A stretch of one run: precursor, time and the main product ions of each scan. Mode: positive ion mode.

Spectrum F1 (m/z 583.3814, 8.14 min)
583.384: 100
133.085: 45
550.500: 25
530.114: 19
574.387: 19
287.122: 19
581.273: 19
315.210: 18
332.774: 18
348.780: 18
375.264: 18
182.119: 17
519.263: 17
563.142: 17

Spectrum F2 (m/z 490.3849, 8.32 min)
174.139: 100
117.090: 94
81.029: 72
80.949: 61
173.156: 58
90.979: 54
115.112: 47
306.163: 47
115.072: 46
231.200: 46
447.305: 41
486.343: 41
470.827: 40
138.901: 39

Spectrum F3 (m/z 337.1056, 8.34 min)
337.103: 100
145.108: 35
328.116: 34
83.084: 29
280.089: 26
200.948: 24
157.014: 18
184.893: 16
267.950: 11
195.880: 8
297.673: 3

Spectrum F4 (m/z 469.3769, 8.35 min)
80.947: 100
380.162: 84
185.115: 83
411.956: 83
425.333: 79
411.335: 77
343.270: 76
467.375: 73
116.993: 70
266.825: 70
455.334: 70
466.408: 69
88.978: 67
355.885: 67

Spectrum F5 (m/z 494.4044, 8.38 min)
494.402: 100
477.381: 54
449.385: 38
115.118: 34
121.103: 31
133.084: 31
271.260: 31
452.953: 30
373.206: 29
173.158: 28
450.392: 28
147.119: 28
363.288: 28
283.178: 26

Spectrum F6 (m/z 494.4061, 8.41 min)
449.382: 100
494.404: 100
239.145: 67
475.404: 63
209.080: 60
118.969: 57
203.189: 57
285.790: 56
184.894: 56
350.103: 53
491.359: 53
369.261: 50
374.721: 48
376.281: 46

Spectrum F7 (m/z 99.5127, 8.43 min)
99.513: 100
97.007: 34

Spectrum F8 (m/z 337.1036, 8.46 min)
337.107: 100
132.989: 36
109.064: 34
95.045: 30
319.271: 29
151.092: 29
335.252: 28
319.133: 27
303.304: 26
81.069: 24
247.126: 22
95.084: 22
335.197: 22
243.247: 16

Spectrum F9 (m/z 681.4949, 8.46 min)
681.488: 100
679.441: 87
312.267: 78
197.117: 76
678.510: 73
259.118: 71
215.133: 64
172.117: 59
255.140: 58
401.251: 58
221.141: 57
552.367: 57
377.226: 54
672.969: 54

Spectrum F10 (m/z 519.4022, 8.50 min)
115.110: 100
485.373: 82
241.199: 80
232.205: 73
264.192: 69
185.134: 67
173.154: 66
277.218: 66
132.987: 65
175.136: 65
282.251: 65
402.912: 65
201.117: 64
319.193: 64

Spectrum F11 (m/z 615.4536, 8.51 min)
615.451: 100
607.439: 75
133.085: 73
169.196: 64
95.874: 59
597.551: 59
89.062: 57
93.071: 54
177.116: 54
311.340: 54
606.943: 53
607.958: 51
193.135: 50
420.795: 50

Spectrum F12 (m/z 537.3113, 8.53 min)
537.313: 100
251.930: 30
235.113: 26
269.165: 25
411.117: 25
309.190: 23
148.933: 21
195.119: 21
353.806: 21
492.929: 20
216.922: 20
158.963: 19
177.113: 19
197.073: 19

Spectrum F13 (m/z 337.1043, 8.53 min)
337.104: 100
271.702: 43
121.099: 39
89.061: 37
256.262: 35
290.182: 33
210.105: 31
138.909: 28
251.010: 28
319.272: 28
298.305: 17
184.885: 14
257.996: 11
160.962: 5

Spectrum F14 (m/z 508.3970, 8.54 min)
115.111: 100
280.895: 66
83.086: 65
453.322: 62
479.786: 60
231.204: 56
117.092: 55
143.108: 55
249.205: 54
140.080: 53
212.176: 53
133.101: 51
482.376: 50
95.018: 49

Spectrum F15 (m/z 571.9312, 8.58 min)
565.388: 100
562.914: 90
133.084: 82
284.810: 66
261.138: 61
89.058: 57
111.113: 52
543.647: 51
507.279: 50
539.996: 49
124.083: 46
565.896: 46
231.158: 45
375.198: 44

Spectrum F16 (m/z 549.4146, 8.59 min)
540.898: 100
541.910: 76
265.175: 59
92.088: 57
93.073: 46
541.402: 45
545.391: 45
512.398: 43
101.072: 42
417.242: 42
532.394: 41
542.405: 41
87.042: 40
134.087: 39

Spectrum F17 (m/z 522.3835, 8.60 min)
117.094: 100
101.096: 98
270.223: 80
102.102: 79
133.090: 76
185.136: 76
243.176: 74
510.921: 72
115.116: 67
113.129: 65
273.166: 65
95.097: 64
349.267: 63
284.072: 62

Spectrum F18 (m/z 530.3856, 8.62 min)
133.086: 100
393.254: 99
519.830: 78
142.090: 69
421.248: 69
336.764: 60
425.329: 60
518.878: 60
107.965: 59
232.132: 59
339.297: 57
118.090: 53
402.310: 53
90.981: 52

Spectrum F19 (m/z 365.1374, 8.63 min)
184.888: 100
226.933: 79
295.091: 58
151.100: 56
253.878: 56
348.320: 56
309.103: 53
158.961: 46
80.944: 45
245.189: 40
185.892: 33
296.871: 28
302.858: 27
229.107: 25

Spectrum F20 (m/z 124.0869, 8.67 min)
124.087: 100
123.087: 22
124.038: 19
124.221: 19
123.451: 10

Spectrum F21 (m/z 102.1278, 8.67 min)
102.127: 100
88.021: 26

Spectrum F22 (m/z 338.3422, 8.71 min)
338.345: 100
321.321: 52
110.107: 37
320.954: 32
295.209: 28
111.077: 28
322.312: 24
195.174: 23
319.290: 21
336.181: 21
190.899: 19
184.102: 15
184.890: 14
301.282: 13

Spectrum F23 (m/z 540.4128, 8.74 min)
173.156: 100
115.112: 91
76.076: 76
99.080: 68
113.087: 68
537.373: 67
174.146: 66
269.718: 64
538.440: 62
81.071: 60
185.131: 57
314.265: 56
141.101: 55
117.091: 54

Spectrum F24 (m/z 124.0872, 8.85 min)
124.088: 100
124.037: 26
123.091: 11
124.161: 4

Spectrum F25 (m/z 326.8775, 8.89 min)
293.677: 100
90.974: 96
158.968: 64
123.115: 53
143.965: 51
293.177: 50
325.247: 49
192.068: 48
294.189: 46
295.691: 45
325.349: 37
243.886: 36
300.902: 34
190.901: 33

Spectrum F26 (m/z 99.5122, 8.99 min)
99.511: 100
97.338: 41

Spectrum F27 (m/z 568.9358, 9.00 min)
173.154: 100
115.113: 92
117.091: 70
157.131: 58
566.475: 48
181.123: 47
397.277: 44
317.176: 44
231.191: 43
539.502: 43
273.169: 42
291.216: 42
361.733: 42
412.792: 42

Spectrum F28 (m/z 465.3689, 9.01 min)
465.365: 100
163.074: 51
283.264: 32
463.347: 29
283.315: 28
433.444: 26
149.062: 25
231.224: 25
434.881: 25
133.083: 24
183.209: 24
400.231: 22
450.368: 22
407.341: 21

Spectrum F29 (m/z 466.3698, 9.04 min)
466.373: 100
149.058: 71
283.264: 69
184.891: 48
127.111: 34
134.092: 33
216.176: 33
135.116: 33
107.089: 30
79.085: 30
186.893: 29
149.027: 29
250.270: 29
269.246: 28

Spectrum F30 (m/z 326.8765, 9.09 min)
90.978: 100
158.963: 80
202.128: 46
257.245: 43
190.015: 39
256.864: 37
300.861: 37
160.967: 35
183.008: 34
275.263: 34
154.120: 33
241.131: 32
296.180: 32
156.143: 31

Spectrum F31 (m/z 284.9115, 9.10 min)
216.928: 100
198.109: 59
279.901: 47
95.086: 41
257.248: 35
243.889: 35
115.965: 34
217.927: 34
228.903: 34
192.873: 27
261.900: 25
275.259: 24
232.899: 12
202.974: 5

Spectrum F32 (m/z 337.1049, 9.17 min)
337.110: 100
191.179: 39
320.284: 33
151.102: 29
184.882: 27
171.078: 22
190.901: 22
322.273: 22
190.923: 21
107.911: 20
144.018: 17
142.865: 3

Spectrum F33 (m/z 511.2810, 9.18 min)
142.938: 100
158.963: 27
310.933: 24
311.171: 24
90.979: 22
342.972: 22
91.053: 21
217.197: 21
143.939: 20
253.808: 20
496.386: 20
212.129: 19
225.036: 19
304.812: 19

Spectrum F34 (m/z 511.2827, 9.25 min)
142.939: 100
511.284: 23
308.893: 7
142.962: 6
258.114: 5
184.897: 5
133.988: 5
452.843: 5
263.265: 4
140.068: 4
284.954: 4
217.197: 4
208.882: 4
95.084: 4

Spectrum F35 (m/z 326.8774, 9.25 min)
158.966: 100
282.277: 58
176.997: 56
91.057: 51
189.167: 46
311.186: 43
283.178: 37
284.910: 34
90.977: 33
164.938: 33
250.833: 30
203.138: 28
275.167: 20
256.905: 20

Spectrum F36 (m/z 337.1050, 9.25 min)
337.103: 100
195.177: 48
101.058: 44
189.055: 42
269.919: 41
300.802: 38
253.172: 35
320.252: 31
272.821: 26

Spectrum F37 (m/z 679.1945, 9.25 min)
264.847: 100
142.939: 89
664.450: 74
327.079: 63
226.946: 56
329.872: 51
395.295: 49
663.457: 49
265.872: 48
299.721: 46
333.060: 45
511.283: 44
562.859: 44
173.151: 42

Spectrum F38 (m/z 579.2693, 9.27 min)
164.921: 100
142.939: 15
579.273: 12
576.492: 10
577.557: 10
210.925: 9
375.757: 9
511.273: 9
514.441: 9
167.092: 8
441.285: 8
329.313: 7
357.247: 7
277.219: 7

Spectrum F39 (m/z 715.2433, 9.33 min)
164.917: 100
232.909: 51
369.341: 44
715.248: 44
647.262: 42
707.156: 38
226.871: 37
685.487: 37
219.173: 34
234.930: 34
210.935: 33
240.903: 32
159.118: 31
249.211: 31

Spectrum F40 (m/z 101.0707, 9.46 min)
101.071: 100
79.137: 3

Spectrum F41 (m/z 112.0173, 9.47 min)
89.004: 100
100.008: 100
97.014: 81
109.017: 81

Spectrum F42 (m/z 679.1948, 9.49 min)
142.939: 100
511.277: 80
264.847: 64
192.997: 55
117.101: 49
512.306: 48
239.134: 42
218.914: 40
172.120: 39
677.583: 39
441.285: 37
332.814: 36
422.305: 33
677.484: 33

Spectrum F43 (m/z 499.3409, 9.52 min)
499.344: 100
158.998: 40
226.949: 35
184.882: 30
304.825: 29
302.817: 28
479.394: 26
295.091: 25
206.927: 24
456.828: 24
257.211: 24
163.146: 23
296.101: 23
163.911: 22

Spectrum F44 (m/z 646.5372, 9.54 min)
164.919: 100
342.361: 67
291.216: 58
646.538: 58
160.949: 53
243.173: 53
478.750: 52
147.083: 50
142.939: 50
221.134: 50
444.774: 48
640.510: 48
233.172: 47
133.090: 47

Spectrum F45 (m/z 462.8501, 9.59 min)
158.965: 100
226.953: 67
190.907: 54
90.976: 52
195.121: 50
231.146: 48
127.145: 43
120.992: 42
184.896: 41
396.818: 41
128.955: 40
378.757: 39
376.165: 38
419.364: 38

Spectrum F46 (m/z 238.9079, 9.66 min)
90.976: 100
195.124: 31
170.966: 28
107.965: 28
176.970: 25
91.055: 7
179.942: 3

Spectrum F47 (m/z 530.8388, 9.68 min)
226.957: 100
158.967: 59
362.928: 54
90.975: 49
528.468: 38
144.940: 37
107.965: 35
284.808: 31
277.205: 31
257.176: 30
492.483: 30
276.881: 29
268.302: 29
206.907: 28

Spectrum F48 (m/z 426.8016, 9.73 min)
184.893: 100
288.924: 77
239.000: 51
257.160: 50
90.979: 45
424.485: 45
256.966: 42
425.149: 42
187.897: 39
285.810: 38
304.833: 35
381.819: 35
425.277: 35
165.925: 34

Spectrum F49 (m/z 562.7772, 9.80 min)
200.948: 100
158.965: 47
141.165: 36
310.317: 36
133.085: 34
449.348: 33
164.920: 31
124.079: 29
446.714: 29
518.712: 29
119.920: 28
90.977: 27
184.887: 25
211.013: 25

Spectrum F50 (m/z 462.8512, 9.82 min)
226.953: 100
158.964: 51
184.888: 21
366.973: 20
378.954: 19
258.833: 19
80.945: 19
335.099: 19
227.018: 18
239.147: 16
90.976: 15
326.875: 15
331.061: 15
344.882: 15

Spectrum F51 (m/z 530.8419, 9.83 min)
226.954: 100
507.785: 37
450.794: 28
256.968: 28
158.964: 26
198.123: 25
296.861: 25
162.013: 24
514.346: 23
226.189: 23
253.216: 23
90.061: 22
226.880: 21
352.838: 21

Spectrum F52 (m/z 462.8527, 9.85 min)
158.965: 100
113.129: 52
90.977: 41
226.951: 35
449.393: 30
296.859: 28
268.973: 27
388.122: 27
327.068: 25
346.785: 25
159.967: 24
268.943: 23
294.959: 23
244.234: 23

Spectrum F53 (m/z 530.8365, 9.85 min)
226.951: 100
158.969: 54
362.921: 33
294.939: 30
206.889: 29
160.949: 26
324.879: 26
346.800: 25
420.708: 25
108.985: 24
249.889: 23
242.101: 23
527.348: 23
396.888: 22

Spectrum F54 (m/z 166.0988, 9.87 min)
124.087: 100
166.096: 62
125.086: 27
141.834: 5

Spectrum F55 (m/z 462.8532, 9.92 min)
226.953: 100
90.976: 86
184.888: 60
82.988: 53
185.082: 42
125.131: 39
158.964: 36
156.954: 34
216.044: 34
100.117: 33
300.816: 32
132.991: 30
158.998: 30
256.959: 30

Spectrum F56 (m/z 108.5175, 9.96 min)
98.008: 100
91.026: 72
97.007: 70
88.002: 59
100.013: 53

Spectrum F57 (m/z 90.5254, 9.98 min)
79.019: 100
88.023: 95
75.919: 89
88.000: 58

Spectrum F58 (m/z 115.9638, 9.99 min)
105.023: 100
93.002: 68
83.039: 62
92.944: 49
113.962: 39
115.965: 38
107.099: 30
95.047: 29
74.937: 25
101.905: 18

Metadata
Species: Homo sapiens
Acquired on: maXis
This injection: method: C18 positive ESI, maXis Q-TOF; clinical group: healthy; time: week 9; material: skin swab, Face; treatment: personal products resumed
Data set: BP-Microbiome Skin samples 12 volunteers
